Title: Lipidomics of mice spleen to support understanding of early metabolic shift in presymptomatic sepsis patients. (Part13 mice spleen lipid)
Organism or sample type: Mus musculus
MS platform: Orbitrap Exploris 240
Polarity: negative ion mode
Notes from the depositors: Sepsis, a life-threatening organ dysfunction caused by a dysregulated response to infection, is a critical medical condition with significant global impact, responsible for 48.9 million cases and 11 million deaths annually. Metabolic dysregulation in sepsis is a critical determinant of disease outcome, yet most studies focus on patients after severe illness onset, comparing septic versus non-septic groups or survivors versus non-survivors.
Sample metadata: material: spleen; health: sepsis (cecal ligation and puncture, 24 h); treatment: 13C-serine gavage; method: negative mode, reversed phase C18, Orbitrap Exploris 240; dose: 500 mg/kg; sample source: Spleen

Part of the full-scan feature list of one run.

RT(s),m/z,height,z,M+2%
148,207.976,1.1e5,-,-
150,547.092,2.4e5,1,-
156,607.059,3.0e5,1,30
156,625.984,1.2e5,1,62
157,217.866,1.8e5,-,-
158,468.150,2.2e5,1,60
158,504.129,2.1e5,1,80
160,671.099,1.6e5,1,44
161,204.974,1.3e5,-,-
162,465.304,7.4e5,1,4
163,207.837,3.9e5,-,-
163,215.868,2.6e5,-,-
163,229.874,1.3e5,-,-
163,255.822,1.8e5,-,-
163,225.897,1.2e5,-,-
165,438.140,1.6e5,1,62
165,474.116,1.2e5,1,80
168,651.104,3.9e5,1,39
168,670.028,2.8e5,1,71
168,209.834,1.3e5,-,-
169,341.049,2.7e5,-,-
169,299.002,2.3e5,-,-
169,680.057,1.5e5,1,40
169,219.845,7.0e5,-,-
169,256.955,6.1e5,-,-
169,221.842,4.6e5,-,-
169,493.242,2.7e5,-,-
169,502.138,1.4e5,1,-
170,257.819,1.8e5,-,-
170,261.892,1.5e5,-,-
171,205.840,3.5e5,-,-
174,759.022,5.0e5,-,-
174,767.052,2.7e5,-,-
174,761.025,2.1e5,-,-
174,753.082,1.6e5,-,-
174,780.030,1.3e5,-,-
175,769.995,8.8e5,1,-
175,732.023,5.1e5,1,-
175,804.058,4.4e5,-,-
175,769.128,3.9e5,1,47
175,793.110,3.9e5,1,55
175,201.071,2.5e5,-,-
175,806.057,2.3e5,-,-
175,691.135,1.9e5,-,-
175,836.076,1.6e5,-,-
175,793.000,1.6e5,-,-
175,770.037,1.6e5,-,-
175,822.064,1.4e5,-,-
175,755.039,1.3e5,-,-
175,203.087,8.7e5,-,-
175,240.059,8.3e5,-,-
175,298.047,7.0e5,-,-
175,635.150,5.2e5,-,-
175,758.026,5.1e5,-,-
175,757.074,4.8e5,1,-
175,299.044,4.8e5,-,-
175,636.150,4.7e5,1,-
175,224.028,4.3e5,-,-
175,738.083,4.0e5,-,-
175,741.135,3.9e5,1,44
175,203.074,3.7e5,-,-
175,570.846,3.2e5,-,-
175,709.078,3.2e5,1,-
175,699.049,2.8e5,1,61
175,680.159,2.8e5,-,-
175,433.102,2.6e5,-,-
175,1271.231,2.6e5,-,-
175,434.872,2.3e5,-,-
175,814.034,2.1e5,-,-
175,232.764,1.6e5,-,-
175,359.083,1.5e5,-,-
175,1270.231,1.4e5,-,-
175,576.864,1.3e5,-,-
175,778.026,1.3e5,-,-
176,794.030,9.0e5,1,73
176,775.104,6.5e5,1,45
176,241.056,6.1e5,-,-
176,225.025,3.8e5,-,-
176,760.023,3.5e5,-,-
176,739.081,3.4e5,1,-
176,672.149,2.6e5,1,45
176,1332.207,2.2e5,1,72
176,690.138,2.1e5,-,-
176,767.153,2.1e5,-,-
176,317.072,2.1e5,-,-
176,752.081,1.9e5,-,-
176,769.047,1.9e5,-,-
176,824.063,1.4e5,-,-
176,632.816,1.3e5,-,-
176,781.034,1.2e5,-,-
177,749.043,6.2e5,1,-
177,699.124,5.3e5,1,-
177,697.127,4.2e5,1,-
177,742.051,3.9e5,-,-
177,1306.207,1.7e5,-,-
177,581.140,1.3e5,-,-
177,757.026,6.6e5,-,-
177,743.052,3.1e5,-,-
177,1315.196,3.1e5,-,-
177,805.059,2.2e5,-,-
177,754.034,1.1e5,-,-
178,797.027,3.2e5,1,-
178,775.988,2.1e5,-,-
178,812.034,2.0e5,-,-
178,783.038,1.6e5,-,-
179,779.033,1.3e5,-,-
179,768.053,1.3e5,-,-
179,782.035,1.2e5,-,-
179,992.421,3.5e5,1,-
179,991.419,3.3e5,-,-
179,1030.314,1.2e5,-,-
180,494.104,1.7e5,-,-
180,492.108,1.4e5,-,-
180,518.143,7.1e5,1,109
180,745.116,2.7e5,1,62
180,935.356,1.7e5,1,-
180,570.211,1.5e5,-,-
180,954.281,1.5e5,-,-
180,655.068,1.3e5,-,-
181,473.270,8.9e5,1,-
181,502.223,6.2e5,1,-
181,445.275,3.7e5,1,-
181,522.137,2.4e5,-,-
181,457.298,1.9e5,1,-
181,631.078,1.3e5,1,72
182,486.159,3.1e5,1,-
182,505.172,2.8e5,1,41
182,505.051,2.3e5,1,30
182,480.170,1.9e5,-,-
182,393.277,1.5e5,1,37
182,374.045,1.1e5,-,-
183,355.158,4.4e5,1,-
183,384.161,3.5e5,1,-
183,421.226,3.2e5,-,-
183,374.132,3.0e5,1,36
183,426.103,2.2e5,1,78
183,467.190,2.1e5,1,-
183,594.396,1.9e5,1,-
183,643.106,1.8e5,1,-
183,299.026,1.6e5,-,-
183,255.233,1.5e5,-,-
183,417.207,1.3e5,1,-
183,321.904,1.2e5,-,-
183,416.074,8.6e5,1,96
183,642.107,2.6e5,-,-
183,476.086,2.1e5,1,60
183,219.892,1.5e5,-,-
184,420.068,2.3e5,1,10
184,221.889,1.3e5,-,-
185,734.018,5.6e5,1,94
185,207.837,2.3e5,-,-
185,738.014,2.1e5,-,-
185,205.840,2.1e5,-,-
186,210.950,5.5e5,-,-
186,219.845,4.8e5,-,-
186,256.955,4.5e5,-,-
186,221.842,2.8e5,-,-
186,299.002,2.0e5,-,-
186,341.049,1.8e5,-,-
186,215.868,1.7e5,-,-
186,502.137,1.5e5,-,-
186,257.819,1.4e5,-,-
186,255.822,1.2e5,-,-
186,493.242,3.6e5,1,-
187,522.136,4.8e5,-,-
187,655.068,3.7e5,1,53
187,486.159,2.5e5,-,-
187,505.172,2.2e5,-,-
187,480.170,2.0e5,-,-
188,745.118,6.0e5,1,56
188,570.211,3.6e5,-,-
188,457.298,2.8e5,1,-
188,603.228,1.7e5,1,-
188,768.155,1.5e5,1,-
189,502.223,8.1e5,1,-
189,457.226,7.2e5,1,6
189,403.306,6.5e5,1,-
189,265.148,6.1e5,1,-
189,291.200,5.6e5,1,-
189,277.184,5.5e5,1,-
189,632.181,4.8e5,1,-
189,700.169,4.1e5,1,-
189,843.489,4.0e5,1,41
189,445.275,3.6e5,1,13
189,309.174,3.5e5,1,-
189,841.489,3.4e5,-,-
189,1470.183,3.4e5,1,41
189,840.489,3.3e5,-,-
189,739.566,3.2e5,1,-
189,842.490,3.2e5,-,-
189,781.557,3.1e5,1,29
189,772.454,3.0e5,1,-
189,305.216,3.0e5,1,-
189,837.489,2.8e5,1,56
189,1081.904,2.6e5,1,-
189,790.586,2.2e5,-,-
189,508.876,1.9e5,-,-
189,337.205,1.7e5,-,-
189,320.886,1.7e5,-,-
189,762.425,1.5e5,1,-
